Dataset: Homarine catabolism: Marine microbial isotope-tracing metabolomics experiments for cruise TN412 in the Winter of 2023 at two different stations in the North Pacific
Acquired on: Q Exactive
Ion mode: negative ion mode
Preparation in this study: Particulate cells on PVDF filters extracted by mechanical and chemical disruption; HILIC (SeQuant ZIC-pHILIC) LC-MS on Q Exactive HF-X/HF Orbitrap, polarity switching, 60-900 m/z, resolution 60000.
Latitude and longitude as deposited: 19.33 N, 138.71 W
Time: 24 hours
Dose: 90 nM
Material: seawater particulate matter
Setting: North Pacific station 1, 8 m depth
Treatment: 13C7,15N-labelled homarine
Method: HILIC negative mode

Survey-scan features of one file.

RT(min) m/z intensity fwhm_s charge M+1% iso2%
18.68 61.017 8.1e4 13 - - -
18.68 199.170 4.2e4 26 - - -
18.68 283.629 3.4e4 39 - - -
18.69 262.908 6.1e4 44 - - -
18.69 254.932 3.8e4 13 - - -
18.71 148.112 4.3e4 35 - - -
18.71 72.992 3.3e4 12 - - -
18.71 112.039 1.9e4 7 - - -
18.72 222.915 1.3e5 120 - - -
18.72 115.920 4.5e4 33 - - -
18.72 190.943 4.4e4 56 - - -
18.72 212.132 3.8e4 44 - - -
18.74 100.039 3.7e4 8 - - -
18.74 61.010 3.2e4 15 - - -
18.74 235.121 2.5e4 5 - - -
18.77 157.011 3.9e4 30 - - -
18.79 250.948 1.2e5 101 - - -
18.79 144.056 4.2e4 12 - - -
18.79 96.976 3.3e4 16 - - -
18.79 256.891 3.2e4 9 - - -
18.80 71.013 4.5e4 37 - - -
18.80 199.170 3.7e4 11 - - -
18.80 172.062 3.3e4 10 - - -
18.80 84.019 2.7e4 11 - - -
18.84 256.236 4.4e4 38 - - -
18.84 234.945 3.6e4 22 - - -
18.84 111.936 3.5e4 16 - - -
18.84 204.913 3.0e4 13 - - -
18.84 212.876 2.6e4 8 - - -
18.85 232.950 3.7e4 14 - - -
18.85 98.965 2.9e4 10 - - -
18.85 211.279 2.4e4 10 - - -
18.85 167.057 2.0e4 11 - - -
18.87 102.055 4.2e4 34 - - -
18.88 284.268 2.1e4 4 - - -
18.90 80.011 3.6e4 47 - - -
18.90 196.931 2.7e4 12 - - -
18.90 337.906 2.6e4 9 - - -
18.91 114.019 2.3e4 9 - - -
18.93 61.027 4.2e4 7 - - -
